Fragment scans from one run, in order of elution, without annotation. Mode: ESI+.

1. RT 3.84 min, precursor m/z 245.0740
ProductMz = 135.053 140.144 161.060 163.067 197.026 203.103 204.107 216.094 237.281 243.137
I = 30 21 24 22 30 100 73 22 21 38

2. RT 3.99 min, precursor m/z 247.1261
ProductMz = 147.117 203.086 203.973 207.003 217.124 227.122 227.185 231.014 245.080 245.115
I = 15 15 16 14 16 15 15 16 100 16

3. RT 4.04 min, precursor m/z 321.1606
ProductMz = 151.120 223.133 241.136 245.075 252.729 267.070 291.927 303.240 319.156 319.226
I = 33 54 48 100 37 35 35 48 67 40

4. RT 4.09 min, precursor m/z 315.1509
ProductMz = 133.106 135.054 161.096 162.971 179.915 235.133 243.136 245.081 266.921 313.181
I = 19 20 20 19 23 28 31 23 19 100

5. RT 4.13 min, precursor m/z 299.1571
ProductMz = 56.945 123.045 179.107 181.073 223.130 235.134 236.144 253.144 268.125 297.273
I = 9 21 9 10 12 100 13 31 10 10

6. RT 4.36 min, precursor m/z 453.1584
ProductMz = 217.061 249.122 256.157 339.005 341.236 355.163 378.172 425.162 438.862 451.227
I = 75 72 75 76 76 78 79 76 100 97

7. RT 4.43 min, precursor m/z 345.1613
ProductMz = 101.062 108.019 163.109 165.132 263.131 274.115 309.217 343.187 343.223 345.166
I = 5 6 9 5 6 5 5 15 7 100

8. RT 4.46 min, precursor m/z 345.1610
ProductMz = 147.117 150.104 159.129 196.128 205.089 208.141 284.718 289.084 343.190 343.224
I = 32 50 32 53 32 32 35 33 100 76

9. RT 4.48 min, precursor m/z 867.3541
ProductMz = 227.909 291.155 409.264 437.198 453.168 454.171 455.162 463.136 649.460 757.191
I = 7 7 7 12 100 30 19 7 8 8

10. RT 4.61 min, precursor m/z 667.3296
ProductMz = 150.101 192.107 326.189 333.207 345.167 346.169 346.205 349.106 386.204 437.200
I = 8 7 7 7 100 27 7 9 9 8

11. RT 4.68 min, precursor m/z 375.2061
ProductMz = 101.000 175.078 203.027 210.159 215.120 221.119 343.183 358.224 373.137 373.199
I = 61 41 44 44 48 49 100 54 44 69

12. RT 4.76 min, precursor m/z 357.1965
ProductMz = 173.961 219.113 249.135 273.148 298.217 323.165 323.238 325.184 355.184 355.283
I = 14 28 16 20 16 17 14 19 25 100

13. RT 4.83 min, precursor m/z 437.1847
ProductMz = 95.044 107.972 123.026 249.075 289.097 357.201 387.339 417.161 419.237 428.740
I = 56 53 58 53 54 100 54 56 74 54

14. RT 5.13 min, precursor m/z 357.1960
ProductMz = 152.948 220.932 242.082 260.139 279.179 299.160 325.180 341.180 355.188 355.281
I = 17 13 12 12 11 13 30 14 33 100

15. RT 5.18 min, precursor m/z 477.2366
ProductMz = 226.951 261.111 277.108 285.151 345.169 346.173 371.929 443.237 445.222 475.240
I = 19 17 18 21 100 20 16 24 20 18

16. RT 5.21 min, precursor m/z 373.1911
ProductMz = 204.076 221.079 273.108 285.141 286.154 315.160 341.173 342.179 355.190 356.191
I = 11 20 31 17 18 27 100 13 44 18

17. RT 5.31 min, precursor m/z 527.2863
ProductMz = 128.955 166.098 247.141 251.047 265.145 338.914 380.196 461.869 483.304 516.237
I = 61 70 67 100 75 66 74 67 88 64

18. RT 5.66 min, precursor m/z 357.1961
ProductMz = 179.067 217.125 242.029 259.131 285.184 308.911 339.192 355.147 355.189 355.282
I = 47 22 20 62 48 28 37 24 55 100

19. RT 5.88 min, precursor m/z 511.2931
ProductMz = 140.142 226.953 289.178 306.896 375.224 431.269 440.280 467.311 468.313 508.273
I = 17 17 18 18 19 18 21 100 37 22

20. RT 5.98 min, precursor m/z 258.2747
ProductMz = 107.084 139.141 142.077 150.133 194.078 197.907 226.127 238.998 256.261 256.303
I = 37 29 37 29 35 32 29 28 40 100

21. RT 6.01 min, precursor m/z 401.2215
ProductMz = 219.102 309.182 323.198 324.210 325.214 341.209 342.213 369.201 383.215 399.212
I = 15 10 9 9 8 100 34 9 8 36

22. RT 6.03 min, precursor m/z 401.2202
ProductMz = 227.105 275.133 314.182 323.201 341.209 342.212 343.225 386.239 399.215 399.315
I = 15 9 10 12 100 19 10 13 65 11

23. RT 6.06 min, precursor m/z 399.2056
ProductMz = 119.085 219.097 234.123 247.137 267.139 339.202 341.211 342.212 383.214 397.241
I = 10 15 11 10 27 13 100 28 20 11

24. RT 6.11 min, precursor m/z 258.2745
ProductMz = 93.075 110.108 118.096 131.104 148.026 163.151 196.175 201.157 256.265 256.297
I = 41 41 42 40 44 71 43 42 85 100

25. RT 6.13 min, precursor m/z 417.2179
ProductMz = 179.067 193.085 217.121 219.097 259.129 273.146 331.152 357.206 371.185 417.220
I = 28 31 47 100 28 33 41 32 24 28

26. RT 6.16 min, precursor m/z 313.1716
ProductMz = 129.068 191.145 219.171 235.097 239.078 271.162 277.049 289.182 296.302 311.277
I = 64 68 97 63 64 100 71 72 67 75

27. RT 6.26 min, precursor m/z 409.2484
ProductMz = 122.064 268.216 279.156 280.164 281.174 282.175 296.189 339.247 407.182 407.223
I = 15 15 100 28 50 14 14 18 22 14

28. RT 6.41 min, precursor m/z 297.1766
ProductMz = 180.113 191.109 211.144 217.167 217.924 246.237 259.077 262.291 264.086 295.296
I = 95 93 100 89 89 100 98 87 98 96

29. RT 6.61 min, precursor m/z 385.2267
ProductMz = 115.075 137.103 236.102 255.781 271.188 287.141 297.001 317.216 383.278 383.329
I = 74 64 67 61 100 79 61 99 61 77

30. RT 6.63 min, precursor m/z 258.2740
ProductMz = 188.122 196.245 199.143 208.201 216.115 221.980 225.978 228.071 256.262 256.303
I = 30 30 34 38 32 32 31 30 86 100

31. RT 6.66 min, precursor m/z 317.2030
ProductMz = 105.073 119.093 149.063 162.135 165.132 198.897 256.093 261.125 299.183 315.192
I = 50 48 58 51 79 44 44 48 44 100

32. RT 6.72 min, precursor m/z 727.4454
ProductMz = 173.143 247.131 289.184 335.128 387.242 479.255 594.723 607.410 634.232 692.839
I = 60 71 59 100 59 55 56 69 54 66

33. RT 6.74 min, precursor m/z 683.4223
ProductMz = 107.968 111.096 216.927 263.085 263.146 300.152 331.151 384.985 402.260 476.813
I = 92 94 92 96 100 92 96 100 92 92

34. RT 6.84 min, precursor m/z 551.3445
ProductMz = 126.074 153.059 186.088 242.925 267.122 301.140 316.223 335.121 337.230 489.182
I = 56 67 93 64 61 100 80 57 77 57

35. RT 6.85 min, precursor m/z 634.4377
ProductMz = 149.098 201.143 203.050 219.066 233.115 301.145 314.350 356.301 357.210 473.346
I = 71 78 67 61 62 100 68 82 78 68

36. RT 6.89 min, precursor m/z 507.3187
ProductMz = 133.106 159.113 186.931 211.149 225.146 245.753 327.063 431.137 467.023 507.326
I = 10 8 11 8 8 8 8 9 13 100

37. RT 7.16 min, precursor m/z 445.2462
ProductMz = 275.128 293.137 313.172 353.207 385.234 413.227 414.236 415.237 427.242 428.245
I = 38 28 18 17 16 100 37 17 48 32

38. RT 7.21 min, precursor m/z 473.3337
ProductMz = 146.117 199.110 203.087 250.948 329.180 337.118 360.889 373.674 398.425 415.249
I = 70 77 100 75 70 78 87 78 87 85

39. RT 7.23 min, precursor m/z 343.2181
ProductMz = 151.075 173.135 243.139 270.339 313.211 317.176 325.187 325.218 341.207 341.267
I = 10 9 9 9 8 8 12 10 100 21

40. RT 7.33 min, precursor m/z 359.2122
ProductMz = 191.106 192.111 232.143 233.146 249.147 261.146 264.133 273.146 274.150 341.207
I = 16 31 100 12 19 29 14 47 15 14

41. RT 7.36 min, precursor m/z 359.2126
ProductMz = 192.112 221.113 231.137 232.143 233.116 234.120 273.146 274.148 341.209 359.217
I = 17 8 7 13 73 5 100 12 9 65

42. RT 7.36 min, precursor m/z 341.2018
ProductMz = 198.139 201.114 238.134 275.236 300.175 302.224 315.218
I = 85 69 67 87 96 100 73

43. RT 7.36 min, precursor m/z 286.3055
ProductMz = 93.002 112.090 152.078 162.132 165.078 180.101 232.173 284.294 284.336 286.310
I = 8 10 8 7 7 7 7 10 12 100

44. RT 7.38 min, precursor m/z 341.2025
ProductMz = 161.133 199.068 215.177 219.101 226.121 227.071 300.238 301.837 303.138 324.217
I = 72 85 72 86 74 86 85 77 85 100

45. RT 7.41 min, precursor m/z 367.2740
ProductMz = 151.093 267.194 286.312 287.314 299.201 314.890 325.220 342.216 364.333 365.216
I = 53 64 59 53 53 53 100 55 57 55

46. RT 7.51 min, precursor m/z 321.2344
ProductMz = 149.096 157.111 182.073 183.114 211.149 221.123 237.164 291.189 301.217 319.225
I = 43 43 43 54 43 42 44 46 100 73

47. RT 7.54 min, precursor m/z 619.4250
ProductMz = 226.947 306.174 317.154 318.210 321.238 322.243 322.283 325.269 375.980 395.148
I = 8 5 5 14 100 25 5 9 5 5

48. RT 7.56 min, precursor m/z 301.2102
ProductMz = 149.131 161.126 163.150 175.145 177.166 191.109 205.121 255.219 258.277 283.206
I = 33 26 23 37 24 26 28 30 31 100

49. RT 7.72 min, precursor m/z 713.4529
ProductMz = 155.110 205.129 309.220 327.204 369.242 370.243 371.247 399.227 514.326 545.366
I = 8 9 16 10 100 25 11 10 9 10

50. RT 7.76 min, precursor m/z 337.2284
ProductMz = 110.034 121.062 149.093 194.128 222.160 223.128 235.129 263.162 319.224 320.229
I = 17 18 35 36 15 17 15 100 22 16

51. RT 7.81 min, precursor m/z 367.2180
ProductMz = 109.101 128.077 250.153 286.322 287.343 295.809 309.219 319.219 329.125 365.258
I = 42 48 40 52 38 43 100 50 51 60

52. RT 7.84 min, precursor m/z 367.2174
ProductMz = 155.110 165.035 193.054 199.147 213.118 225.084 259.177 284.185 324.316 331.992
I = 100 91 95 95 91 95 98 95 95 91

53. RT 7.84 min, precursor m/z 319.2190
ProductMz = 141.061 155.110 203.098 213.171 218.866 220.066 253.118 261.177 316.271 317.264
I = 52 55 43 44 46 46 45 43 68 100

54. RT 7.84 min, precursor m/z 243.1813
ProductMz = 111.084 145.075 157.081 171.092 186.117 200.129 213.141 214.146 228.164 229.168
I = 21 21 23 34 100 20 100 32 83 29

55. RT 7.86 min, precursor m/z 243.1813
ProductMz = 170.086 171.090 186.118 198.119 200.132 201.109 201.140 213.139 228.165 229.167
I = 22 41 50 27 23 26 24 100 75 50

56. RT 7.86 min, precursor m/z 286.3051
ProductMz = 111.115 134.022 153.135 171.143 187.149 191.093 219.116 235.144 284.299 284.326
I = 42 47 42 44 49 53 53 42 47 100

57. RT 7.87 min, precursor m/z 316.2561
ProductMz = 95.095 105.069 109.103 121.061 137.097 155.109 201.157 256.107 258.277 314.337
I = 47 75 54 49 49 100 54 53 51 48

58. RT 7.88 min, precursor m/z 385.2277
ProductMz = 179.069 218.125 219.100 253.156 259.131 287.162 299.163 309.217 319.223 367.223
I = 38 21 100 26 48 48 39 21 26 25

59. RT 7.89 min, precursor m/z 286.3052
ProductMz = 91.057 137.097 162.064 177.138 218.127 224.093 231.105 238.758 243.093 284.291
I = 91 82 76 84 96 76 100 76 100 80

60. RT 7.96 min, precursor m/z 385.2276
ProductMz = 179.068 218.129 219.101 259.131 287.163 298.188 299.163 327.232 339.196 368.227
I = 100 44 48 97 46 45 70 80 55 52

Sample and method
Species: Cyanobacteria
Mass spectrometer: maXis
Preparation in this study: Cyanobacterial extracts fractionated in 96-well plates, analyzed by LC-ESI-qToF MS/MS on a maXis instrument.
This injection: method: LC-ESI-qToF MS/MS, maXis
Project: Cyanobacteria
